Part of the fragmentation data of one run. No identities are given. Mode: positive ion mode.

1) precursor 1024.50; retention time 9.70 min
<mz>1004.620 1005.610 1006.499 1019.381 1006.998 1020.632 1005.993 1020.132 1004.291 1014.341 1016.121 1019.875 1020.395 1009.869</mz>
<abundance>100.0 94.3 83.7 69.0 68.7 66.9 64.2 63.7 62.9 55.7 54.9 51.8 51.6 50.5</abundance>

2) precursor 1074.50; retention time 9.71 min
<mz>1053.412 1054.423 1055.434 888.337 1070.441 741.264 1056.402 889.345 1071.139 1058.338 1069.644 1051.429 1052.113 1050.882</mz>
<abundance>100.0 50.6 32.7 27.5 19.8 19.1 16.7 16.2 15.4 15.0 14.1 14.0 13.4 13.1</abundance>

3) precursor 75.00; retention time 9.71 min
<mz>59.053 69.048 60.081 53.004 57.053 60.046 51.022 61.040 58.988 60.059 58.064 70.064</mz>
<abundance>100.0 16.3 9.4 8.8 7.8 7.7 6.0 5.5 5.5 5.4 5.0 4.3</abundance>

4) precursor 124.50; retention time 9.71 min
<mz>118.088 58.066 59.050 119.089 114.091 73.065 65.040 72.081 59.072 70.066 91.056 121.034 121.083 84.083</mz>
<abundance>100.0 40.9 22.0 13.0 9.7 9.5 9.4 9.4 8.8 7.7 7.2 6.8 6.8 5.9</abundance>

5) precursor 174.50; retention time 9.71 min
<mz>162.114 149.023 163.135 89.061 135.048 170.098 157.089 103.046 84.959 133.064 118.088 105.070 152.069 158.097</mz>
<abundance>100.0 88.5 69.3 59.6 56.1 40.8 37.7 36.0 31.7 30.6 26.9 25.9 25.3 24.2</abundance>

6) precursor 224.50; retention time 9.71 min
<mz>149.022 73.064 205.157 165.055 207.163 159.065 217.109 93.068 203.131 161.093 177.054 220.183 219.175 211.097</mz>
<abundance>100.0 59.7 48.8 47.0 46.3 39.0 25.7 22.6 22.0 21.7 21.0 20.2 19.1 18.8</abundance>

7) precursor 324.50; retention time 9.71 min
<mz>301.140 321.131 241.097 255.118 302.107 133.084 112.895 305.154 312.180 307.112 111.117 177.116 273.128 213.117</mz>
<abundance>100.0 80.1 68.5 68.1 64.1 60.0 55.7 54.3 48.6 37.6 36.6 36.5 35.7 34.6</abundance>

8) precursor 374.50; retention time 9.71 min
<mz>149.023 355.068 266.999 363.179 365.166 369.211 357.069 362.148 161.093 133.086 199.922 360.243 359.130 129.054</mz>
<abundance>100.0 72.8 57.9 45.9 41.9 33.1 32.5 28.6 27.3 25.2 24.8 23.7 23.7 23.4</abundance>

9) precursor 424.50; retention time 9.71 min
<mz>411.749 412.251 147.048 389.738 133.085 295.106 221.086 177.114 89.060 390.729 409.187 390.233 207.032 353.213</mz>
<abundance>100.0 72.1 64.4 59.2 49.5 49.2 38.0 33.5 31.3 27.3 27.3 25.9 22.5 21.8</abundance>

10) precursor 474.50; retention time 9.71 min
<mz>433.759 445.118 341.019 147.049 133.085 434.263 429.089 221.082 177.111 369.126 89.060 207.033 446.118 460.285</mz>
<abundance>100.0 88.5 84.6 77.2 69.3 68.7 61.9 39.6 39.2 36.8 33.2 31.8 31.6 29.4</abundance>

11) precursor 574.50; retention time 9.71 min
<mz>569.291 567.279 564.376 553.317 301.125 562.364 571.281 559.469 555.245 133.087 331.236 565.362 559.365 560.335</mz>
<abundance>100.0 69.9 37.4 35.7 35.6 33.0 30.9 27.6 25.2 24.1 23.4 22.5 22.4 20.0</abundance>

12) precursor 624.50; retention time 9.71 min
<mz>166.085 619.387 620.249 613.321 610.178 619.749 120.080 601.261 611.198 620.747 355.066 612.178 602.264 614.323</mz>
<abundance>100.0 95.9 95.2 88.3 87.3 77.1 69.2 66.6 54.3 48.3 47.9 39.5 33.1 31.1</abundance>

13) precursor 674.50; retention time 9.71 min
<mz>657.349 658.343 659.314 177.087 671.327 664.397 655.291 120.080 660.341 663.258 658.715 672.343 654.761 652.403</mz>
<abundance>100.0 36.2 33.6 26.3 14.3 14.0 13.1 11.2 10.7 9.7 9.3 8.9 8.6 8.3</abundance>

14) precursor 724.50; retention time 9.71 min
<mz>699.281 699.781 177.087 715.347 718.262 698.788 717.358 710.260 701.382 720.451 710.450 700.286 324.151 710.775</mz>
<abundance>100.0 58.6 51.4 44.6 37.0 36.7 35.8 30.7 29.9 29.7 26.2 25.4 23.6 23.6</abundance>

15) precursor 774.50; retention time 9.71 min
<mz>770.462 771.466 759.379 766.474 761.483 766.247 761.738 768.259 765.479 750.458 760.235 765.987 772.685 755.810</mz>
<abundance>100.0 59.7 55.0 46.1 42.4 40.8 35.8 34.8 32.5 30.5 29.1 28.7 28.2 28.0</abundance>

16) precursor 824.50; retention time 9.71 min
<mz>814.482 815.494 821.515 819.441 821.770 816.490 822.017 817.271 817.021 821.270 817.518 820.433 793.757 822.276</mz>
<abundance>100.0 54.2 49.0 37.6 35.7 32.7 30.8 28.0 25.1 20.3 16.8 16.3 16.3 15.9</abundance>

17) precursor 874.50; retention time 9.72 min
<mz>858.504 859.513 863.461 860.529 872.545 872.804 864.470 849.803 857.337 870.549 805.465 849.289 853.276 860.300</mz>
<abundance>100.0 61.5 50.8 37.1 31.7 26.2 22.6 20.6 15.8 15.4 15.3 13.9 13.5 12.4</abundance>

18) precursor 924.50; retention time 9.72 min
<mz>902.535 903.542 907.489 904.547 908.492 905.550 904.814 905.068 921.537 905.319 909.552 918.552 922.563 900.319</mz>
<abundance>100.0 52.3 47.4 30.6 30.5 26.1 21.6 15.6 13.3 11.9 11.1 10.3 9.8 8.9</abundance>

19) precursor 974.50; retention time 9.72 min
<mz>960.588 960.338 961.570 953.335 953.577 964.823 971.364 967.594 960.099 956.577 959.564 971.590 950.567 964.606</mz>
<abundance>100.0 53.6 50.8 45.7 45.6 43.0 39.7 39.6 39.5 39.4 38.8 38.2 38.0 37.5</abundance>

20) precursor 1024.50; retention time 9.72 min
<mz>1004.617 1005.998 1005.602 1006.502 1006.615 1011.273 1020.622 1016.133 1021.635 1020.370 1007.517 1012.630 1014.385 1006.994</mz>
<abundance>100.0 64.6 63.6 58.2 54.2 51.7 48.9 47.8 43.1 43.0 41.2 39.6 37.3 37.1</abundance>

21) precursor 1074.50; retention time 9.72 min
<mz>1053.422 1054.409 888.348 1055.426 1069.567 741.268 1058.010 1064.280 1058.339 1057.407 1053.636 1071.417 1070.651 1061.630</mz>
<abundance>100.0 80.7 35.5 29.2 29.0 22.4 21.6 19.3 18.8 18.4 17.6 17.3 16.5 16.1</abundance>

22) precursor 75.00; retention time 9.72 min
<mz>59.051 69.045 61.036 53.002 70.065 60.081 65.040</mz>
<abundance>100.0 19.9 15.1 10.8 8.5 7.9 4.5</abundance>

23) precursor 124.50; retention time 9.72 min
<mz>118.087 58.066 59.074 59.050 65.040 114.069 73.064 121.028 119.089 70.065 77.039 72.081 55.053 91.057</mz>
<abundance>100.0 60.6 17.0 17.0 9.3 8.6 7.5 7.5 7.4 7.4 7.1 6.8 5.8 5.0</abundance>

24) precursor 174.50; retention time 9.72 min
<mz>162.113 149.025 135.045 163.134 89.058 133.065 171.106 91.053 130.076 107.069 110.068 77.037 105.071 156.085</mz>
<abundance>100.0 61.3 40.1 37.1 30.0 27.0 25.3 22.2 21.6 20.5 19.5 18.4 18.2 18.1</abundance>

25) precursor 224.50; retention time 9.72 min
<mz>205.157 149.021 73.064 159.062 222.112 207.158 131.104 165.052 217.108 220.180 129.069 219.173 93.070 91.055</mz>
<abundance>100.0 94.4 83.2 52.7 47.5 46.4 45.5 43.1 41.7 38.8 36.6 34.8 33.7 27.9</abundance>

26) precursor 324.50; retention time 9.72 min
<mz>302.111 301.140 256.100 112.897 255.114 317.118 133.090 305.119 287.109 309.169 227.117 303.108 309.113 315.138</mz>
<abundance>100.0 85.1 57.6 53.2 44.8 44.4 36.0 32.7 29.8 29.2 28.2 28.1 27.3 25.8</abundance>

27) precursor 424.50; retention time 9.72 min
<mz>411.751 147.047 412.257 133.085 412.750 409.212 389.739 415.249 89.059 177.110 295.103 401.241 221.137 390.725</mz>
<abundance>100.0 81.5 49.1 47.6 39.6 33.9 32.4 30.1 29.1 29.1 28.9 26.4 24.9 21.6</abundance>

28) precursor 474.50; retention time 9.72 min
<mz>433.762 445.119 147.051 429.090 341.016 434.264 133.086 446.123 459.173 89.061 447.120 221.087 207.035 460.283</mz>
<abundance>100.0 74.3 54.8 50.8 46.5 40.5 40.3 39.1 31.2 27.9 26.5 26.0 24.6 23.7</abundance>

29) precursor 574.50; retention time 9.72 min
<mz>569.303 553.293 567.276 571.263 564.358 570.350 559.326 562.268 551.289 133.087 552.222 563.428 568.271 301.152</mz>
<abundance>100.0 83.6 65.3 44.6 39.1 34.1 32.9 32.8 31.7 28.7 28.2 27.7 26.1 26.0</abundance>

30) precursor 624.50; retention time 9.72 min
<mz>613.317 166.085 610.180 620.247 619.387 120.080 611.188 601.268 619.753 355.070 612.181 615.298 620.748 620.389</mz>
<abundance>100.0 88.5 79.1 75.5 75.2 67.3 67.0 57.1 49.0 44.4 40.4 32.1 31.6 27.7</abundance>

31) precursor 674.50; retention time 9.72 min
<mz>657.346 658.356 659.326 177.085 671.321 429.086 660.336 664.386 654.362 650.724 650.409 672.406 120.079 669.200</mz>
<abundance>100.0 35.3 23.8 23.6 13.4 10.9 10.7 10.4 9.9 9.9 9.6 9.0 8.4 7.9</abundance>

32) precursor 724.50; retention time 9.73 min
<mz>699.283 698.783 699.783 177.086 718.258 717.369 701.381 710.277 700.279 715.349 324.154 703.334 718.761 706.441</mz>
<abundance>100.0 51.6 49.5 38.7 37.9 29.3 28.3 27.9 27.1 26.8 22.4 22.4 22.4 20.4</abundance>

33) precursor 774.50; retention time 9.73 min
<mz>770.463 771.476 765.461 761.402 759.382 765.986 763.448 761.477 772.476 762.694 762.477 766.248 761.740 765.276</mz>
<abundance>100.0 85.1 60.9 54.7 54.6 47.4 45.2 43.2 40.8 38.5 36.4 36.0 35.2 32.3</abundance>

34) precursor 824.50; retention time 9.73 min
<mz>814.487 815.492 821.524 821.772 819.436 822.031 816.492 821.276 822.270 820.462 817.268 822.519 808.502 817.021</mz>
<abundance>100.0 57.9 45.8 39.7 37.7 31.7 29.2 27.6 26.3 23.4 20.8 18.9 17.8 17.7</abundance>

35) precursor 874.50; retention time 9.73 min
<mz>858.504 859.510 863.462 860.523 872.801 872.538 849.538 861.525 849.791 849.286 864.472 860.729 858.312 854.519</mz>
<abundance>100.0 52.9 49.6 35.8 29.3 28.9 21.4 19.4 18.8 17.2 15.4 13.4 13.3 12.8</abundance>

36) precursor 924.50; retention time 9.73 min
<mz>902.537 903.537 907.487 904.551 908.512 905.560 905.322 905.068 900.825 900.566 909.512 914.562 904.816 849.497</mz>
<abundance>100.0 47.7 43.1 24.0 23.1 15.4 15.4 14.6 12.5 12.4 12.3 11.0 10.9 10.5</abundance>

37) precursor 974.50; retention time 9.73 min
<mz>960.599 954.384 960.355 965.556 951.536 961.604 959.343 953.333 961.103 960.093 952.584 971.594 970.615 964.107</mz>
<abundance>100.0 46.3 38.6 38.5 37.6 36.3 35.7 33.4 32.0 29.7 29.6 29.4 29.2 28.2</abundance>

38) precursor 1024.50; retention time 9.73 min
<mz>1006.495 1004.626 1007.009 1005.999 1009.604 1016.385 1005.614 1002.372 1016.131 1014.833 1010.605 1016.620 1020.413 1012.612</mz>
<abundance>100.0 90.8 79.5 69.1 65.9 56.6 56.2 51.9 51.4 45.4 44.3 43.8 42.0 41.9</abundance>

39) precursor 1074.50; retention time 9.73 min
<mz>1053.417 1069.580 1054.406 1070.572 888.333 1053.619 1055.441 1057.395 1050.634 1059.263 1071.558 1052.630 1046.406 1057.661</mz>
<abundance>100.0 91.8 65.0 36.7 35.4 22.9 21.1 18.2 18.1 16.7 16.4 14.8 14.4 14.1</abundance>

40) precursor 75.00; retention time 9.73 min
<mz>59.051 69.043 60.080 53.001 61.028 61.039 60.042 58.062 65.037 55.053 72.078 70.066</mz>
<abundance>100.0 26.1 12.0 11.2 10.9 10.8 8.6 7.8 6.7 6.1 6.1 4.2</abundance>

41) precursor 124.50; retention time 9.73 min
<mz>118.085 58.064 59.049 59.072 73.064 70.064 65.038 121.030 122.100 117.056 72.080 91.054 121.093 119.089</mz>
<abundance>100.0 66.3 20.7 17.9 12.2 10.5 10.3 10.3 10.0 9.9 9.9 7.6 7.5 6.6</abundance>

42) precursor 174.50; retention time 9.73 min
<mz>162.112 163.133 135.045 89.060 149.023 172.103 163.038 55.054 157.089 107.071 57.069 91.054 120.083 79.053</mz>
<abundance>100.0 78.7 73.5 53.0 47.1 45.2 38.9 38.7 37.2 35.6 34.0 32.3 31.1 30.7</abundance>

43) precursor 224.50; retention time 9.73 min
<mz>149.023 73.066 205.158 207.161 165.055 159.065 217.108 222.115 93.071 91.056 177.055 131.108 129.074 77.039</mz>
<abundance>100.0 65.6 48.4 47.5 41.9 39.3 35.0 34.9 25.2 24.8 23.0 21.1 20.0 18.7</abundance>

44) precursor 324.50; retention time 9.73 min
<mz>301.140 133.086 302.109 256.096 305.135 317.122 255.111 287.122 112.896 241.098 321.130 283.171 89.061 309.121</mz>
<abundance>100.0 82.2 73.7 66.6 65.2 58.2 53.2 49.3 45.8 37.8 35.9 35.0 31.9 31.6</abundance>

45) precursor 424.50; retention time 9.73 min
<mz>411.748 147.049 133.085 177.112 221.087 89.060 412.256 422.219 415.260 295.105 207.032 390.731 401.204 185.120</mz>
<abundance>100.0 76.5 52.6 39.6 38.9 34.9 33.1 32.4 32.4 32.0 30.8 27.4 26.2 25.9</abundance>

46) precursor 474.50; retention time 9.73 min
<mz>433.765 147.050 445.122 341.019 133.086 429.091 177.112 446.127 434.266 89.061 221.085 460.288 369.124 295.104</mz>
<abundance>100.0 77.6 74.8 64.8 51.2 44.5 44.4 42.1 40.8 38.5 34.7 29.5 26.0 24.4</abundance>

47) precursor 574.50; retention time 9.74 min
<mz>553.252 567.272 569.292 564.359 571.268 551.271 570.307 563.423 559.470 562.332 559.356 561.400 177.114 572.345</mz>
<abundance>100.0 95.6 84.9 52.0 50.7 49.1 46.9 41.4 39.0 33.9 32.3 30.0 26.2 25.7</abundance>

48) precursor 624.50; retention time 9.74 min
<mz>613.318 166.085 619.390 610.184 120.080 620.244 601.265 611.187 619.753 619.492 355.069 620.750 617.461 612.179</mz>
<abundance>100.0 98.3 80.3 72.6 72.2 68.3 67.6 53.1 49.5 48.6 45.9 43.5 42.0 31.4</abundance>

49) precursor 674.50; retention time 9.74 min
<mz>657.350 658.350 177.089 671.331 659.344 654.366 324.162 652.412 658.211 655.278 672.407 669.202 672.335 670.309</mz>
<abundance>100.0 38.2 25.1 19.4 17.2 16.3 14.0 13.3 11.6 11.0 9.7 9.7 9.3 9.3</abundance>

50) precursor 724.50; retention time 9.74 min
<mz>699.284 699.789 698.792 718.257 177.088 717.365 700.281 703.334 718.757 715.343 710.268 709.778 716.433 701.380</mz>
<abundance>100.0 66.2 55.4 45.3 41.4 34.7 29.9 25.4 25.1 23.7 23.0 21.7 21.2 20.3</abundance>

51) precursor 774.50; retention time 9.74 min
<mz>770.462 771.465 761.374 759.382 761.477 753.473 762.474 766.239 758.221 768.276 744.478 765.446 766.481 760.309</mz>
<abundance>100.0 57.3 52.9 51.4 44.8 42.8 41.4 40.8 37.7 34.9 33.9 31.4 30.8 30.7</abundance>

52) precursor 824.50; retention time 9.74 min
<mz>814.481 815.479 821.516 819.423 821.770 816.501 820.491 817.507 821.285 822.012 822.271 817.258 817.020 816.300</mz>
<abundance>100.0 55.0 48.7 44.0 33.3 26.8 26.6 26.0 25.1 23.7 22.8 20.3 19.4 17.6</abundance>

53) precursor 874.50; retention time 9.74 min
<mz>858.508 859.511 863.464 872.537 860.518 872.806 864.485 849.536 849.280 861.515 860.928 868.303 849.036 872.302</mz>
<abundance>100.0 58.2 39.4 34.3 32.5 19.2 18.5 17.7 16.3 14.0 13.6 12.7 11.3 11.2</abundance>

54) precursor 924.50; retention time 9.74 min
<mz>902.535 903.535 907.486 904.551 904.816 908.494 905.068 905.561 905.330 910.564 920.321 900.570 900.319 919.566</mz>
<abundance>100.0 53.6 47.2 38.4 32.3 28.5 26.7 21.7 19.1 15.3 13.1 12.8 11.4 11.4</abundance>

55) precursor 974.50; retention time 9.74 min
<mz>960.604 971.594 961.591 960.354 965.570 972.604 956.847 954.391 964.339 956.339 969.608 966.820 967.348 956.587</mz>
<abundance>100.0 59.4 47.9 45.2 42.6 40.8 38.4 35.7 35.3 34.4 33.4 32.0 32.0 31.8</abundance>

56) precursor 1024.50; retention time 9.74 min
<mz>1004.629 1005.617 1005.985 1009.594 1006.505 1011.580 1015.366 1006.989 1010.599 1020.137 1021.347 1016.144 1019.867 1016.604</mz>
<abundance>100.0 90.8 81.1 74.0 70.0 59.0 58.2 57.0 54.0 53.3 52.2 50.1 50.1 49.1</abundance>

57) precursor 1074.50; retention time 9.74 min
<mz>1069.569 1053.415 1070.573 1054.403 1071.593 888.333 1053.615 1058.378 1056.393 1069.346 1072.612 1055.420 1064.610 1063.630</mz>
<abundance>100.0 69.9 61.0 58.8 32.6 26.0 24.5 18.0 17.7 16.9 16.6 16.2 15.6 15.0</abundance>

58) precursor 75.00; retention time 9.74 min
<mz>59.049 69.043 60.052 61.035 53.001 72.080 65.036</mz>
<abundance>100.0 15.5 10.2 9.4 8.5 6.3 4.5</abundance>

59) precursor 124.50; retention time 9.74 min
<mz>118.086 58.065 59.048 59.071 65.038 72.080 91.053 122.093 70.063 73.063 121.028 114.064 117.063 77.038</mz>
<abundance>100.0 56.0 30.0 17.7 14.3 10.2 8.8 8.8 7.9 7.0 6.6 6.4 6.2 5.7</abundance>

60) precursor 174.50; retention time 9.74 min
<mz>162.110 149.023 163.128 135.043 89.059 170.095 156.080 157.093 55.053 164.138 161.069 163.041 133.065 158.100</mz>
<abundance>100.0 47.7 43.4 38.4 32.4 23.8 21.4 19.1 17.1 16.7 16.7 15.9 15.5 15.0</abundance>

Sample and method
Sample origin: Homo sapiens
Instrument: TripleTOF 5600+
Material: serum
Method: SWATH positive mode
Clinical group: NASH without carcinoma
Study: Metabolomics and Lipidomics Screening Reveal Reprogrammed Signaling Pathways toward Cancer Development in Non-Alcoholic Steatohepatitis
